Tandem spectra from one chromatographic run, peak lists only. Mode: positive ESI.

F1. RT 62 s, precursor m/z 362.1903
359.238;22
309.178;61
307.161;27
281.176;20
243.139;28
241.157;23
233.152;20
231.097;20
215.138;23
212.102;21
203.104;47
201.126;21
200.127;100
197.128;47
188.069;35
187.142;25
187.112;28
185.091;29
182.117;37
168.065;23
166.122;37
164.104;38
163.090;20
163.009;26
162.054;27
158.081;21
152.070;20
141.063;34
140.070;99
132.102;25
129.100;19
129.073;24
102.053;32
86.097;55
84.043;29
83.053;20

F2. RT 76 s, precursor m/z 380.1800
376.860;11
331.212;21
300.125;10
274.960;10
261.087;12
255.127;11
243.074;10
243.052;10
241.999;13
221.081;11
219.147;18
215.137;13
213.079;13
211.973;11
193.062;11
187.121;11
175.081;12
175.046;10
167.083;13
166.082;12
158.000;11
157.090;11
156.089;13
141.113;10
141.073;11
136.075;26
132.108;12
130.052;17
129.067;15
127.084;12
126.051;11
120.081;100
115.049;10
110.073;27
84.087;10
84.044;11

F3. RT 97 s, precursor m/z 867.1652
472.073;6
471.071;24
455.064;4
454.063;24
453.060;100
282.027;6
264.017;4

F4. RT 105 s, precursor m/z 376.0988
376.098;100
355.998;28
338.108;14
329.001;16
328.008;27
309.993;30
289.172;13
284.023;12
282.027;32
264.015;15
258.009;12
249.099;14
246.007;23
238.043;14
237.064;11
224.025;12
223.116;11
217.089;14
215.121;14
202.990;13
200.133;11
180.074;11
169.131;26
167.081;19
162.050;29
144.080;12
136.075;25
134.064;12
132.077;15
127.050;12
120.083;12
116.071;39
110.098;13
100.992;11
99.024;13
86.099;11

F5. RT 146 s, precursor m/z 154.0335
147.085;3
147.063;8
146.061;52
145.051;12
135.937;4
135.026;4
134.936;4
132.046;3
130.067;8
129.047;5
129.030;4
128.953;4
128.049;100
127.044;4
118.064;4
117.056;11
113.962;4
107.047;3
104.047;4
103.052;11
101.042;4
95.049;5
92.049;4
91.017;4
89.042;4
77.039;5
76.098;6
74.975;4

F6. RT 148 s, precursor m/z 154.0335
147.066;6
146.059;74
145.052;20
141.032;5
135.944;5
135.033;4
132.039;4
131.038;5
130.063;12
129.048;12
129.025;5
128.049;100
127.057;5
126.093;5
122.037;4
119.048;4
118.065;9
117.058;9
116.051;5
105.033;9
103.068;4
103.052;5
102.048;5
101.037;4
93.044;5
90.048;6
89.036;5
88.950;3
85.109;4
82.892;4
77.043;6
65.005;5

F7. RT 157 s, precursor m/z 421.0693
402.179;16
381.158;14
348.173;15
313.200;13
301.194;13
266.032;90
257.027;21
248.022;100
247.102;17
238.035;28
233.128;14
231.166;15
230.012;59
222.041;22
215.092;15
214.049;16
204.031;18
202.018;21
201.127;19
188.074;21
187.078;15
185.061;15
184.106;17
184.006;22
177.056;16
175.116;18
146.059;30
136.071;45
136.041;17
129.101;48
128.070;13
120.081;31
116.068;18
110.072;44
102.053;17
101.084;13

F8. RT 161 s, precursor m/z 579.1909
365.189;5
360.134;5
314.128;5
311.142;5
309.165;12
295.008;10
294.014;13
293.012;100
280.126;4
279.136;5
251.117;5
244.092;5
226.124;4
223.117;5
219.146;4
218.076;5
217.119;6
215.138;8
215.104;9
201.120;7
199.106;6
193.103;5
188.109;5
187.142;6
187.105;16
184.066;5
177.053;6
176.113;5
173.124;7
136.075;11
129.102;5
127.084;6
120.080;7
102.055;5
86.096;8
86.060;5

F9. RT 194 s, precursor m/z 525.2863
525.287;100
480.291;5
368.149;5
337.117;6
313.109;5
309.188;6
300.152;8
278.151;6
278.120;6
267.139;6
265.109;8
245.117;6
241.077;5
235.113;6
217.138;7
217.108;6
215.136;7
213.121;18
213.086;5
201.125;12
200.138;8
187.108;8
175.114;6
175.084;5
173.125;8
171.113;7
155.115;5
144.080;6
143.118;7
142.128;5
136.074;11
129.101;10
120.082;13
116.073;7
110.072;9
102.055;6

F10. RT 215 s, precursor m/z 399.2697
399.272;100
397.254;44
373.123;8
355.085;8
337.081;8
335.098;8
331.172;8
322.100;9
311.118;7
299.117;8
282.026;8
277.084;9
266.110;10
263.113;9
255.150;8
245.067;15
235.100;8
233.120;9
230.119;8
224.157;7
224.035;8
211.095;12
209.131;8
194.116;10
184.048;8
182.051;8
177.055;8
172.068;10
169.137;8
169.105;14
167.067;9
157.069;7
153.017;9
137.059;17
120.078;18
93.086;8

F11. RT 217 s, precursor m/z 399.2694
399.269;100
397.254;83
390.117;17
384.225;13
379.164;13
365.163;13
355.090;17
343.272;13
335.127;18
310.147;12
295.123;12
286.091;17
285.127;13
285.077;19
272.106;18
255.172;14
254.176;15
248.094;15
245.130;17
239.098;12
229.129;13
180.101;13
170.059;14
167.070;15
163.041;14
162.052;13
157.074;14
152.111;14
131.085;13
130.063;22
120.080;12
119.083;15
115.964;14
110.069;13
96.079;13
91.053;15

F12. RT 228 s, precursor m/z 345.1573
274.171;10
273.167;100
207.097;3
190.039;4
172.028;5
120.080;4
116.069;4

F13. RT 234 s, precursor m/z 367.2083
367.204;100
365.201;14
326.166;10
303.063;12
284.105;11
275.096;10
273.088;11
261.086;16
241.102;10
229.064;13
227.041;11
210.069;12
203.095;18
202.102;12
185.135;13
185.081;10
180.099;11
177.170;11
171.114;19
165.078;13
162.051;14
160.042;11
159.095;12
157.099;23
157.072;11
140.047;12
137.094;18
132.083;12
131.070;11
125.093;12
123.076;10
121.082;11
111.061;10
110.071;14
105.067;12
95.053;12

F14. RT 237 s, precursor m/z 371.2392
371.239;100
369.225;46
323.090;23
320.057;20
319.066;20
311.090;22
292.065;20
288.143;22
287.032;52
281.071;20
279.063;31
267.068;27
262.059;39
259.043;21
248.046;33
234.069;23
225.109;23
218.006;20
197.057;22
193.118;26
187.022;25
185.132;43
170.055;21
169.014;27
161.137;20
159.115;24
157.097;29
150.087;23
133.100;21
124.072;26
120.083;32
113.112;23
110.071;23
109.027;21
107.050;47
106.036;27

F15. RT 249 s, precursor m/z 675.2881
675.288;100
673.385;5
673.343;6
559.281;4
490.202;4
476.192;4
463.187;7
451.162;7
435.141;4
433.168;5
406.291;4
398.255;5
361.158;4
351.186;5
345.118;4
344.174;7
263.139;8
263.105;4
261.118;4
255.157;7
255.132;4
233.059;4
230.065;4
228.107;4
209.077;6
187.142;5
184.075;6
180.102;4
177.054;4
174.053;5
167.067;4
161.131;4
137.061;7
136.075;5
120.078;7
116.069;4

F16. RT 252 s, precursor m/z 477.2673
477.270;100
475.279;13
474.259;8
461.286;6
461.237;6
460.338;8
458.270;7
433.156;6
406.251;11
405.244;98
391.175;6
375.202;6
373.232;6
369.198;10
351.182;16
347.194;6
313.144;6
303.164;5
297.072;6
281.051;7
275.112;6
250.109;8
229.161;6
227.061;5
198.097;5
187.141;12
183.089;5
178.056;5
166.049;6
155.083;6
136.081;5
130.069;6
128.054;6
120.083;15
116.070;13
110.072;9

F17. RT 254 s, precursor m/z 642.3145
642.314;100
640.254;2
623.266;2
581.289;1
581.246;1
536.110;1
517.214;1
478.233;2
473.179;2
406.126;2
390.084;1
387.209;2
371.090;1
370.784;2
352.216;1
337.176;1
331.187;2
328.126;2
326.105;1
313.058;2
301.102;1
293.148;2
263.134;2
257.132;1
232.104;1
215.134;1
201.118;2
199.102;2
196.060;1
188.076;1
177.054;2
167.074;2
151.113;1
151.037;2
136.077;1
120.080;3

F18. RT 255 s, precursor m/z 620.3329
618.355;7
558.016;33
541.012;8
540.007;100
477.989;40
475.993;20
472.280;24
457.977;7
455.984;23
455.260;9
454.268;13
415.973;15
413.978;16
395.966;9
393.968;26
373.965;10
354.936;7
353.956;8
351.962;11
333.950;8
331.956;19
313.173;9
297.142;6
292.921;7
291.937;9
289.940;6
287.948;7
277.189;21
269.935;12
263.139;12
207.121;9
206.118;33
204.977;6
168.002;6
125.993;6
120.080;10

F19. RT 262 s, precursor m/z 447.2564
447.255;82
445.265;5
377.242;5
376.236;30
375.233;100
351.183;5
177.054;4
137.061;3
107.084;4

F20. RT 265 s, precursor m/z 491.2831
491.282;100
475.313;5
421.268;5
420.263;22
419.260;97
369.194;10
361.216;5
352.189;4
351.181;10
349.170;3
333.175;3
245.119;3
229.076;4
169.104;3
145.102;3
95.088;5
91.056;3

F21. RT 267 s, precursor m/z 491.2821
491.282;92
449.150;3
421.264;5
420.264;23
419.262;100
407.249;4
369.192;5
361.221;4
352.182;3
351.182;6
333.174;5
255.167;5
215.138;3
211.065;5
205.086;3
187.147;3
120.080;4

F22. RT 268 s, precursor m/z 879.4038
879.414;36
877.384;4
704.335;4
617.238;4
616.235;23
615.236;38
588.246;5
587.239;9
465.163;5
440.187;15
439.184;44
438.172;4
437.170;7
423.165;3
421.177;3
413.197;4
412.190;5
411.190;16
341.114;5
324.095;5
323.091;27
291.061;4
281.134;4
248.129;8
201.051;3
178.058;17
177.053;100
145.026;17
117.031;4

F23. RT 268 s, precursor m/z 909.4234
909.424;100
907.409;1
906.512;1
906.392;2
894.605;1
644.262;4
643.264;9
630.244;1
610.522;1
567.176;1
507.817;1
506.198;1
483.159;1
479.209;1
463.192;1
461.165;1
409.251;2
407.138;1
381.306;1
381.217;1
352.129;1
324.130;1
291.161;1
289.154;1
237.162;2
229.167;1
221.122;1
221.084;1
201.049;1
181.094;1
181.046;1
165.015;1
147.042;1
137.060;2
124.055;1
116.072;2

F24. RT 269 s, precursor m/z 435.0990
435.100;8
419.287;6
418.091;8
417.084;10
399.234;8
393.291;8
372.249;6
325.176;7
301.123;8
268.144;8
256.124;7
256.097;6
250.088;6
231.052;7
230.057;16
229.053;97
228.047;100
216.106;10
216.047;8
207.117;7
203.098;6
192.152;6
189.094;6
183.141;8
183.113;7
177.054;9
173.028;7
170.100;10
169.109;7
145.102;7
145.029;8
140.038;6
124.037;7
120.087;6
119.051;6
100.019;6

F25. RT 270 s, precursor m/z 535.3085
535.308;100
533.374;5
533.337;5
519.264;2
500.270;2
482.250;3
481.245;5
479.345;2
465.292;5
464.289;14
463.352;3
463.286;57
445.222;4
405.238;2
394.253;2
347.203;2
324.087;2
311.151;2
264.117;3
255.111;5
229.088;3
206.113;3
199.145;3
187.107;3
187.073;3
177.055;3
162.053;4
147.114;3
142.938;2
141.101;2
130.066;3
128.072;3
123.080;3
116.071;4
110.062;2
97.063;3

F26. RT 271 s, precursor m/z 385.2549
385.255;100
383.278;8
383.235;20
367.180;7
353.251;10
351.081;12
286.084;8
271.203;11
267.177;10
253.193;8
252.184;7
247.158;8
224.207;8
221.086;12
213.168;11
211.027;11
208.116;8
199.145;10
197.132;7
186.104;10
177.056;9
159.115;9
157.100;11
145.102;10
137.060;8
131.083;8
123.080;9
122.028;7
119.084;10
119.051;9
116.067;9
109.101;10
107.083;10
105.070;9
84.080;7
83.059;7

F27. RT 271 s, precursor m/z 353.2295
353.229;100
351.213;10
335.268;8
311.777;4
296.262;4
294.238;5
288.229;4
275.128;5
247.163;5
239.104;5
237.106;4
231.082;4
225.116;5
198.030;4
193.130;6
187.145;4
185.128;4
180.100;5
173.130;7
165.091;5
163.077;5
159.111;4
157.019;6
147.119;4
145.102;4
143.090;4
134.101;5
125.097;4
121.105;4
119.087;4
116.070;4
110.069;4
107.052;4
105.073;5
105.037;4
79.053;4

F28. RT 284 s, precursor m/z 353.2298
353.227;100
351.214;15
351.185;8
335.302;7
335.215;7
314.141;6
294.085;7
269.104;6
263.073;6
251.089;8
248.942;6
241.201;6
235.142;8
230.085;7
215.789;7
213.163;8
211.149;7
211.061;7
205.120;6
187.142;9
179.069;8
177.051;8
175.141;10
171.114;9
161.134;9
147.121;9
145.100;8
144.090;6
143.086;9
131.088;13
121.098;6
119.091;8
108.087;6
107.085;7
105.073;7
81.069;6

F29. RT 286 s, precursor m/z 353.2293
353.228;100
351.211;10
335.241;15
334.247;13
329.064;14
316.226;11
295.112;10
271.163;12
249.887;9
219.068;10
213.164;10
211.064;22
209.135;18
200.197;26
185.137;16
182.064;10
179.032;10
173.133;11
169.106;11
161.134;14
159.116;23
151.038;15
148.078;9
145.101;34
145.062;14
135.114;20
133.099;10
133.065;20
131.084;10
116.068;9
109.103;11
107.087;13
106.065;10
105.070;14
91.057;10
90.044;12

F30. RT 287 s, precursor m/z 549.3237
549.324;100
547.360;14
546.287;2
531.325;3
492.320;2
483.180;2
479.312;5
478.306;14
477.302;49
464.221;2
447.263;2
433.232;2
431.285;2
379.245;2
378.058;2
345.153;2
321.183;2
240.135;2
239.153;2
231.100;2
222.054;2
185.130;3
184.072;2
177.053;7
175.121;2
171.115;2
165.090;2
159.116;2
151.110;2
146.083;2
145.028;2
137.061;3
120.081;2
115.089;2
107.087;4
95.086;2

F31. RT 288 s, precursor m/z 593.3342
591.314;11
522.331;8
521.331;18
470.261;4
469.255;28
468.250;27
467.238;6
466.235;10
464.276;3
355.256;3
346.180;4
345.177;23
344.171;100
343.227;3
343.164;80
326.162;3
301.111;3
286.159;3
285.158;5
271.141;3
166.090;3

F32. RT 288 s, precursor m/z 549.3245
549.324;100
547.361;27
529.351;4
523.190;4
487.319;3
478.302;12
477.304;37
473.309;3
463.222;4
444.331;6
430.301;4
409.192;3
402.223;4
369.194;3
348.210;4
301.141;4
291.190;4
229.120;3
207.146;4
187.147;6
184.067;4
183.144;3
181.116;4
181.046;4
178.057;5
177.133;3
175.122;7
167.068;3
158.087;4
157.097;5
138.063;4
137.062;3
133.108;3
121.105;4
116.068;5
84.087;3

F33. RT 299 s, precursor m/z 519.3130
519.313;100
449.297;4
448.295;17
447.292;75
215.118;3

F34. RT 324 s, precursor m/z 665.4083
665.406;100
663.359;4
623.337;6
594.386;8
593.385;16
590.650;4
568.307;4
560.383;3
514.289;3
489.283;4
471.280;3
448.247;4
447.250;4
439.815;3
423.204;4
391.196;3
355.256;5
353.212;4
351.175;3
349.190;3
347.241;3
337.235;4
335.214;5
327.197;3
317.150;5
287.107;4
280.240;3
277.222;3
251.060;3
227.186;3
205.157;3
192.069;3
189.089;4
146.031;4
145.101;3
116.067;3

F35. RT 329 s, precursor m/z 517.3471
517.347;100
515.331;23
501.354;5
499.332;3
497.315;4
467.268;10
466.261;4
465.250;6
459.355;3
450.260;5
449.257;12
448.243;3
447.237;4
434.171;4
432.245;3
431.245;6
429.231;4
413.231;3
393.126;7
392.118;6
373.237;3
355.255;3
317.120;3
315.105;3
244.153;3
233.121;3
225.143;3
169.101;3
165.093;3
159.111;4
155.048;4
144.101;4
121.096;6
109.099;3
100.023;3
77.051;3

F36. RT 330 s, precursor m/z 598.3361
457.256;4
355.261;6
209.062;7
208.059;43
191.053;5
190.049;43
163.057;14
162.055;100
146.060;15

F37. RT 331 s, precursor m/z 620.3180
620.319;37
618.389;6
618.308;5
559.020;6
558.016;28
541.005;10
540.007;93
477.988;41
475.995;19
457.983;5
455.988;24
415.970;19
414.265;6
413.975;15
413.262;14
393.970;23
391.974;5
373.965;8
353.957;6
353.243;6
351.959;12
349.968;6
331.953;8
329.958;12
309.951;5
291.936;10
289.942;9
287.946;5
269.937;10
231.046;11
230.042;100
206.969;6
204.975;7
161.131;5
133.101;5
125.990;12

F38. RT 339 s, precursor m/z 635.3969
635.398;100
565.384;2
564.380;8
563.376;25
505.334;1
337.234;1
333.200;1
325.234;1

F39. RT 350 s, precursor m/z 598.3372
356.266;12
355.262;37
245.153;4
209.063;7
208.060;63
191.054;5
190.050;49
163.058;11
162.055;100

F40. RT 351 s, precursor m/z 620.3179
620.319;48
558.014;8
541.009;6
540.004;24
477.988;10
475.996;4
457.983;4
455.986;5
415.970;5
414.270;8
413.972;7
413.267;23
393.968;7
351.959;6
289.942;5
231.044;12
230.041;100

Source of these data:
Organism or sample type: Mus musculus
MS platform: maXis
Treatment: 6SL in drinking water
Treatment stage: Treatment
Method: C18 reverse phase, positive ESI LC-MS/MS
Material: feces
Time: day of treatment: d4
